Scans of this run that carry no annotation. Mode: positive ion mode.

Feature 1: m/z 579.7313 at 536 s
strong (>30%): 89.0649 108.0904 117.0958 133.0903 175.1336 186.1292 233.1790 299.1422 313.1986 331.2155 363.2000 389.2515 396.2429 421.2412 429.2843 447.2949 483.3137 483.8117 493.2683 505.3369 512.3369 537.3232 563.3851 576.3705 576.7130 577.3683
medium (5-30%): 477.2704

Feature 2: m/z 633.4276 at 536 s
strong (>30%): 630.0819 630.4181 630.7513
medium (5-30%): 87.0487 99.0863 103.0436 115.0798 117.0946 133.0898 157.1073 157.1292 175.1354 177.1161 233.1792 313.1993 331.2122 371.2403 389.2540 407.1992 409.2702 418.2461 447.2589 447.2946 465.2375 505.3345 563.3817 581.3164 611.3889 631.0787 631.4174 633.4200

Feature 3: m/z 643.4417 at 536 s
strong (>30%): 81.0348 87.0490 89.0651 99.0849 108.0899 117.0952 133.0894 157.1275 175.1368 177.1161 233.1755 313.2018 331.2130 389.2491 433.2724 437.2422 445.2824 447.2927 448.3009 463.2897 505.3382 563.3757 595.3741 621.4209 640.0789 640.4153 640.7577 641.0930 641.4372
medium (5-30%): 144.0785 429.2917 549.3584 625.3423

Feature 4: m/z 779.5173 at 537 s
strong (>30%): 779.5172
medium (5-30%): 117.0952 175.1369 447.2929
weak (<5%): 99.0853 103.0432 115.0790 157.1103 157.1274 186.1279 215.1489 233.1785 291.2202 313.2017 331.2125 371.2450 375.2045 389.2535 390.2552 433.2441 460.3010 489.3260 491.2892 491.3151 496.3309 505.3377 525.3491 549.3279 563.3795 607.3638 621.4190 665.4156 679.4623 723.4618 724.4615 737.5041

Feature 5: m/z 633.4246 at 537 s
strong (>30%): 630.0817 630.4158 630.7488
medium (5-30%): 117.0946 157.1266 175.1367 313.2027 389.2549 407.1938 447.2941 505.3329 621.4219 631.0869 631.4164
weak (<5%): 99.0844 103.0422 115.0792 133.0892 186.1297 233.1787 331.2079 371.2413 390.2563 418.2411 448.2964 465.2340 476.2840 563.3766 581.3198 615.7329 622.4277 629.7390

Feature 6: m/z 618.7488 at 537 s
strong (>30%): 117.0952 175.1364 615.4061 615.7430 616.0714
medium (5-30%): 87.0480 89.0641 103.0432 115.0808 133.0901 186.1275 233.1728 313.1996 331.2138 363.1709 389.2499 396.2313 421.2070 429.2870 447.2966 448.2978 454.2777 505.3383 512.3094 537.2872 563.3749 595.3257 596.0666 596.3902 615.6088 616.4097 616.7408

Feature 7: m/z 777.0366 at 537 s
strong (>30%): 108.0905 117.0952 157.1253 175.1368 186.1280 233.1786 389.2536 505.3360 563.3793 773.5333
medium (5-30%): 87.0469 99.0843 103.0419 115.0782 161.0839 313.2008 375.2004 429.2821 433.2774 438.2905 447.2970 448.3033 467.3067 489.3250 491.2846 525.3493 549.3235 607.3979 621.4216 665.4131 679.4658 723.4608 737.5026 752.1512 773.0291 774.0249

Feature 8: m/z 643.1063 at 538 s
strong (>30%): 89.0636 117.0952 133.0899 157.1279 175.1367 177.1170 389.2547 447.2941 505.3371 563.3800 640.0854 640.4197
medium (5-30%): 87.0487 99.0840 103.0433 115.0775 233.1788 313.2013 331.2148 403.2508 433.2739 437.2426 438.2953 448.2920 491.3167 495.2769 549.3505 553.3166 611.3625 621.4143 639.6605 639.7416 640.7541 641.4243

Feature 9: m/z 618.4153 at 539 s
strong (>30%): 615.4042 615.7408 616.0759
medium (5-30%): 87.0478 99.0850 117.0944 133.0886 175.1362 313.1970 331.2102 363.1613 371.2449 389.2512 447.2950 483.2876 505.3360 563.3721 615.5773 616.4155 616.7435
weak (<5%): 103.0412 115.0796 157.1254 233.1770 363.2032 389.2164 390.2524 425.2448 454.2657 454.7696 537.2943 595.3351 601.0601 615.0557

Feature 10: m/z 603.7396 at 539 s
strong (>30%): 175.1363 389.2538 447.2931 600.7271 601.0615 601.4017
medium (5-30%): 87.0477 99.0860 103.0431 108.0908 117.0930 157.1098 157.1253 197.1162 233.1772 319.1408 331.2133 371.2426 374.2149 377.1799 380.2458 448.3038 461.2818 461.7751 490.2946 493.2663 505.3368 519.3129 548.3426 551.2985 563.3788 564.3783 600.3875 601.7303

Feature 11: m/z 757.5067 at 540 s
strong (>30%): 757.5029
medium (5-30%): 117.0946 175.1369 389.2529 447.2949 505.3373
weak (<5%): 81.0355 87.0480 99.0851 115.0792 117.0590 157.1064 157.1271 186.1291 233.1784 244.1689 313.2036 331.1748 331.2127 371.2406 409.2698 438.2928 447.2595 467.3110 505.3068 563.3451 563.3813 583.3915 621.4133 679.4472 680.4658 728.5050 737.4827 738.4806 754.7557 755.0177

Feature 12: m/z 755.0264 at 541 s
strong (>30%): 99.0844 117.0957 157.1272 175.1361 233.1777 389.2510 447.2654 447.2941 505.3334 751.5084 752.1562 752.4930 752.8262
medium (5-30%): 87.0496 115.0786 117.0596 157.1088 175.1018 186.1279 215.1496 291.2198 313.1996 331.2133 371.2449 389.2183 505.2951 563.3672 621.3869 621.4166 679.4561 693.1355 728.5044 737.4630 751.8257 753.1581 753.4976

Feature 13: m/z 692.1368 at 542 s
strong (>30%): 87.0482 89.0638 99.0843 115.0797 117.0953 133.0893 157.1236 175.1359 233.1774 371.2437 389.2536 405.2487 447.2935 505.3360 563.3739 621.4232 634.0944 679.4574 688.7811 689.1127 689.4513
medium (5-30%): 151.0903 177.1161 186.1293 381.2424 521.3356 595.3713 634.4247 681.4390 688.4567 690.4384

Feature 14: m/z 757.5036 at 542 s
strong (>30%): 757.5031
medium (5-30%): 117.0950 157.1256 175.1363 389.2538 447.2967 505.3339 563.3780 679.4476
weak (<5%): 99.0848 108.0912 115.0797 117.0599 157.1072 186.1264 215.1490 233.1765 244.1689 313.2020 331.2141 371.2425 389.2178 409.2665 438.2931 447.2608 448.3001 467.3142 496.3293 505.3083 525.3548 563.3408 621.4116 680.4446 728.5011 737.4932 754.4844

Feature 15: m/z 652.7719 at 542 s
strong (>30%): 117.0946 133.0905 175.1340 389.2516 447.2968 505.3354 563.3679 630.4180 630.7494 649.4240 649.7485 650.0952 650.4109
medium (5-30%): 81.0360 87.0480 99.0851 103.0420 115.0800 157.1261 177.1183 233.1780 313.2002 331.2105 333.1948 377.2209 380.2469 446.2751 593.3715 621.4196 623.3908 630.0861 650.6663

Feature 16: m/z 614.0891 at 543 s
strong (>30%): 117.0956 133.0896 175.1358 233.1779 331.2090 349.1824 389.2510 447.2912 505.3318 523.3083 563.3747 581.3580 610.7341 611.0620 611.3902 611.8904 612.3960
medium (5-30%): 87.0498 89.0644 99.0840 157.1236 177.1176 313.2007 371.2441 407.2266 418.2516 448.2984 476.2964 534.3306 610.3953

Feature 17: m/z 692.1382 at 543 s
strong (>30%): 89.0644 99.0843 115.0791 117.0951 133.0885 157.1260 175.1359 177.1154 233.1779 389.2496 447.2927 505.3341 535.3426 563.3788 621.4158 634.4249 679.4630 688.4447 688.7833 689.1172 689.4464
medium (5-30%): 87.0481 144.0821 166.0937 331.2065 371.2437 390.2538 393.2083 419.2625 521.3329 537.3262 565.3572 634.0979 651.4252

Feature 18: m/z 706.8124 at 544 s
strong (>30%): 115.0788 117.0939 133.0915 175.1355 233.1787 389.2514 447.2955 505.3314 648.7740 649.1003 649.4434 703.1219 703.4545 703.7852
medium (5-30%): 89.0631 99.0835 144.0802 157.1252 177.1169 188.1079 313.2018 331.2115 393.2094 463.2818 506.3337 549.3625 563.3723 621.4238 637.4121 670.4526 670.9590 704.1244 704.4560

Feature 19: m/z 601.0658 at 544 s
strong (>30%): 601.0645
medium (5-30%): 117.0950 175.1374 313.2023 331.2128 389.2530 447.2917 479.2814 505.3372 563.3752 595.3660
weak (<5%): 133.0894 144.0829 305.1564 363.2024 367.2249 371.2462 390.2572 396.2439 421.2469 425.2574 429.2876 448.2971 454.2859 483.3060 506.3399 537.3254 598.3844 599.3902

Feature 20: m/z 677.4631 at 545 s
strong (>30%): 87.0482 89.0649 99.0860 115.0783 117.0953 133.0903 144.0818 157.1250 175.1364 177.1156 233.1801 447.2961 505.3358 563.3778 621.4178 623.4057 674.1094 674.2024 674.4478 674.7779
medium (5-30%): 166.0965 363.2040 389.2579 405.2499 433.2691 449.2777 477.3042 549.3486 565.3574 593.3926 619.4159 637.4120 651.4309 653.4147 675.1207 675.4412

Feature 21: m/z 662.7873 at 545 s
strong (>30%): 87.0484 89.0642 117.0944 133.0908 157.1268 175.1363 177.1170 447.2984 505.3343 659.4324 659.7689 660.1064 660.4335
medium (5-30%): 81.0350 99.0844 115.0789 233.1803 375.2366 377.2182 389.2477 391.2331 405.2463 433.2713 461.2906 579.3718 581.3530 607.4069 621.4164 623.3957 637.4142 653.4127 659.6921 659.9527

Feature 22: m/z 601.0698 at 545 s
strong (>30%): 601.0660
medium (5-30%): 117.0952 175.1376 313.2030 331.2104 371.2466 389.2543 447.2945 483.3052 505.3387 563.3766
weak (<5%): 87.0477 99.0842 115.0812 133.0906 157.1264 186.1261 255.1637 305.1597 363.2035 409.2637 425.2661 448.2969 479.2905 487.3266 595.3696 596.3759 599.4051

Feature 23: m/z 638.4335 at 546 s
strong (>30%): 87.0488 117.0946 175.1362 371.2438 389.2545 447.2934 563.3766 635.0856 635.4179 635.7412
medium (5-30%): 89.0627 99.0848 103.0462 115.0807 133.0897 177.1151 233.1782 313.2000 331.2128 363.1650 396.2265 491.3110 505.3376 615.4080 620.0831 621.4202 622.4243 634.7573 635.1517 636.0803 636.1530 638.4415

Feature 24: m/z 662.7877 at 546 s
strong (>30%): 89.0653 99.0851 115.0793 117.0963 133.0895 157.1279 175.1367 389.2507 447.2918 505.3381 563.3749 621.4218 659.4346 659.6930 659.7670 659.9503 660.1016
medium (5-30%): 87.0480 177.1148 405.2490 419.2644 435.2566 491.3107 565.3498 609.4146 651.4353 660.2086 660.4382

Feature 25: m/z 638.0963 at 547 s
strong (>30%): 634.7534 635.0893 635.4226
medium (5-30%): 87.0484 99.0851 103.0449 115.0784 117.0954 133.0889 157.1252 175.1384 233.1811 313.2009 331.2117 363.1641 371.2432 389.2544 396.2298 421.2083 425.2555 433.2733 447.2944 454.2698 505.3366 541.3307 563.3785 621.4161 635.7565 636.0953

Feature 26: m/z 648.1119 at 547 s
strong (>30%): 117.0951 133.0904 389.2530 447.2934 644.7601 645.0917 645.4284
medium (5-30%): 87.0500 99.0854 115.0810 157.1267 175.1371 391.2330 403.2488 405.2506 411.2504 419.2585 435.2544 477.3052 505.3347 563.3828 565.3556 593.3857 621.4209 637.4115 645.7604

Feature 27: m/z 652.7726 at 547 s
strong (>30%): 649.4318 649.7650 650.0990
medium (5-30%): 117.0947 133.0906 175.1365 650.4310 650.7684
weak (<5%): 157.1250 389.2570 447.2950 505.3353 563.3812 621.4148

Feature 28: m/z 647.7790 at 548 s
strong (>30%): 89.0652 99.0854 115.0796 117.0948 133.0895 157.1267 175.1366 177.1173 233.1768 389.2523 447.2933 505.3360 563.3774 621.4154 625.3798 644.7617 645.0938 645.4271 645.7672
medium (5-30%): 87.0490 144.0830 405.2516 419.2620 463.2881 491.3214 567.3389

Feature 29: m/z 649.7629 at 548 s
strong (>30%): 649.7646
medium (5-30%): 117.0958 133.0904 175.1373 389.2522 447.2962 505.3368 563.3733 646.7444 647.4181
weak (<5%): 89.0642 99.0847 103.0432 115.0782 157.1250 186.1275 233.1768 313.2014 371.2417 393.2114 409.2692 419.2634 440.2713 477.2995 491.3145 621.4200 622.4262 647.0753 647.7498

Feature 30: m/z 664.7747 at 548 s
strong (>30%): 664.7733
medium (5-30%): 87.0485 89.0639 99.0839 115.0795 117.0947 133.0892 157.1235 175.1370 177.1161 233.1759 313.1987 331.2112 371.2438 389.2527 404.2444 433.2737 437.2379 447.2931 491.3077 505.3329 520.3244 549.3496 563.3773 609.4106 609.7512 611.3604 621.4200 661.7524
weak (<5%): 375.2244 607.4005 662.7413

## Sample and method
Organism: Mus musculus
Acquired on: impact
Study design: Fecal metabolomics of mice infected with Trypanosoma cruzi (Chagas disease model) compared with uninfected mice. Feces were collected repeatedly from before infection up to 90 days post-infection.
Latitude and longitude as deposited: 32.84 N, 117.26 W
Extract: 50% methanol
Treatment: uninfected control
Method: LC-MS C18 positive ESI, maXis Impact
Material: feces
Infection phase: post
Health: healthy
Time: day 7 post-infection
